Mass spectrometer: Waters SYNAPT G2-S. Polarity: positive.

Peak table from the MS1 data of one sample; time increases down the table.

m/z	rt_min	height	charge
141.951	0.62	9.5e2	-
72.929	1.04	9.3e2	-
97.961	1.05	2.3e3	-
214.910	1.06	7.9e2	-
230.885	1.06	9.0e2	-
84.952	1.06	7.3e2	-
214.912	1.07	8.1e2	-
141.951	1.07	8.5e2	-
301.073	1.15	6.3e2	-
667.428	1.23	4.3e3	1
125.013	1.23	7.3e2	-
162.403	1.23	6.9e2	-
162.106	1.23	5.7e5	1
103.031	1.23	2.5e4	1
506.313	1.23	1.2e4	1
102.083	1.23	5.9e3	-
345.200	1.23	4.8e3	1
60.073	1.23	4.6e3	1
323.217	1.23	3.9e3	1
85.020	1.23	3.5e3	1
484.330	1.23	1.1e3	1
522.287	1.23	9.7e2	-
376.131	1.23	6.6e2	-
184.088	1.23	3.4e3	1
377.138	1.23	1.2e3	1
538.252	1.23	1.0e3	1
162.442	1.23	7.4e2	-
463.203	1.23	6.6e2	-
246.061	1.25	7.2e2	-
377.139	1.26	8.6e2	1
131.922	1.30	1.4e3	-
204.117	1.70	4.0e3	1
301.073	1.97	6.9e2	-
141.951	2.03	7.5e2	-
191.137	2.03	6.3e2	-
301.073	2.45	6.6e2	-
141.951	2.68	6.6e2	-
191.138	3.18	6.8e2	-
141.951	3.18	6.3e2	-
191.137	3.47	6.2e2	-
301.073	3.62	6.4e2	-
191.138	3.77	7.1e2	1
141.951	3.77	6.7e2	-
191.136	4.06	7.0e2	-
173.072	4.35	7.0e2	-
217.100	4.47	6.2e2	-
84.951	4.93	6.5e2	-
217.099	5.00	2.8e3	-
157.077	5.04	6.7e2	-
301.073	5.11	6.3e2	-
157.076	5.28	9.1e2	-
219.049	5.35	8.1e2	-
72.929	5.43	6.3e2	-
261.127	5.47	1.4e3	-
84.951	5.79	6.2e2	-
305.155	5.85	7.5e2	1
97.962	6.04	6.2e2	-
84.951	6.13	7.8e2	-
327.200	6.19	1.2e3	1
349.183	6.19	8.3e2	-
218.170	6.34	1.3e3	-
213.104	6.42	1.8e3	-
388.256	6.50	7.9e2	-
371.228	6.50	1.4e3	1
393.212	6.50	9.8e2	1
277.093	6.66	6.9e2	-
215.120	6.67	1.1e4	1
213.104	6.68	6.3e2	-
415.257	6.75	1.5e3	-
432.285	6.76	1.1e3	-
97.961	6.85	8.0e2	-
476.313	6.96	1.8e3	1
481.269	6.97	6.9e2	1
459.286	6.97	1.0e3	-
503.314	7.12	6.9e2	1
525.299	7.13	8.4e2	-
520.342	7.13	1.8e3	1
564.371	7.24	1.4e3	1
608.400	7.34	1.1e3	-
652.430	7.45	7.6e2	-
188.158	7.46	6.7e2	-
944.369	7.48	6.3e2	-
694.377	7.57	6.4e2	-
182.184	7.61	8.3e3	1
271.148	7.62	4.0e3	-
272.152	7.63	7.8e2	-
273.164	7.66	2.7e4	1
289.138	7.66	1.3e3	-
335.138	7.66	8.5e2	-
335.137	7.68	8.2e2	-
240.088	7.72	1.6e3	1
111.036	7.72	1.5e3	-
239.085	7.73	1.6e4	-
155.063	7.73	3.5e3	1
217.102	7.74	6.7e3	-
436.779	7.74	7.6e2	2
173.074	7.75	6.6e3	1
218.105	7.75	7.2e2	-
458.794	7.79	9.6e2	2
158.183	7.79	7.0e2	-
243.116	7.81	8.7e2	-
229.136	7.82	7.1e3	1
84.952	7.86	7.9e2	-
137.980	7.86	7.7e2	-
139.981	7.86	7.1e2	-
489.322	7.86	6.4e2	-
511.336	7.89	6.4e2	-
227.054	7.97	7.0e2	-
185.108	8.06	2.5e3	1
104.063	8.07	6.5e2	-
257.132	8.11	8.5e3	1
236.163	8.11	1.9e3	1
139.980	8.16	6.4e2	-
113.956	8.17	1.7e3	-
177.121	8.22	1.3e3	1
347.181	8.24	7.3e2	-
139.981	8.24	7.0e2	-
331.208	8.25	5.7e3	1
255.116	8.27	2.0e3	-
347.184	8.27	6.8e2	-
179.100	8.28	7.1e2	-
480.285	8.29	9.2e2	-
84.952	8.29	7.4e2	-
96.953	8.32	1.4e3	-
191.137	8.32	6.3e2	-
329.193	8.33	1.4e3	1
133.057	8.39	6.9e2	-
161.089	8.40	1.4e3	-
105.026	8.41	1.4e3	1
171.142	8.41	1.0e3	-
118.057	8.41	7.4e2	-
233.074	8.42	1.2e4	1
149.052	8.42	5.9e3	1
211.059	8.50	6.1e2	-
149.052	8.54	1.0e3	-
277.102	8.55	1.6e3	1
213.104	8.55	7.3e2	-
301.160	8.57	7.7e2	-
234.982	8.61	2.4e3	1
108.997	8.62	7.9e2	-
232.985	8.63	3.5e3	-
170.990	8.63	1.4e3	-
213.104	8.67	7.2e2	-
389.254	8.78	1.1e3	-
331.151	8.80	6.3e2	-
315.177	8.81	8.0e3	-
316.180	8.82	1.2e3	-
191.137	8.88	9.7e2	-
137.034	8.92	3.2e3	-
301.073	9.00	1.4e3	1
173.158	9.00	8.5e2	-
233.074	9.01	7.1e2	-
313.160	9.01	2.1e3	-
266.169	9.06	1.1e3	-
226.175	9.06	1.2e3	-
97.961	9.12	6.7e2	-
191.137	9.17	9.4e2	-
208.965	9.21	6.1e2	-
268.963	9.21	3.2e3	1
272.957	9.21	1.2e3	-
144.974	9.21	7.5e2	-
206.968	9.22	8.8e2	-
217.100	9.25	7.6e2	-
299.108	9.26	2.1e3	1
285.128	9.32	6.5e2	-
373.221	9.37	1.4e3	1
213.141	9.40	1.1e4	1
218.148	9.48	1.0e3	1
191.137	9.52	7.0e2	-
261.106	9.53	2.8e4	1
118.057	9.53	7.3e2	-
105.026	9.53	1.2e3	1
277.080	9.53	7.7e2	-
199.175	9.53	6.4e2	-
163.068	9.53	1.8e3	-
338.341	9.56	6.6e2	-
217.100	9.57	6.9e2	-
233.072	9.57	6.3e2	-
84.952	9.64	7.4e2	-
192.153	9.64	6.3e2	-
113.956	9.64	1.3e3	-
283.149	9.67	1.1e3	-
243.155	9.67	6.8e2	-
149.016	9.68	7.5e2	-
292.034	9.68	6.4e2	-
250.173	9.72	2.5e3	-
192.132	9.75	2.0e3	1
158.147	9.76	8.0e2	-
308.205	9.76	7.8e2	-
264.022	9.79	7.1e2	-
181.116	9.80	8.0e2	-
259.090	9.82	1.0e3	-
104.001	9.82	6.2e2	-
343.296	9.83	1.2e3	-
297.214	9.83	7.1e2	-
240.228	9.84	3.9e3	1
365.279	9.84	3.8e3	1
365.171	9.84	1.2e3	1
425.140	9.84	6.8e2	-
381.253	9.85	6.5e3	1
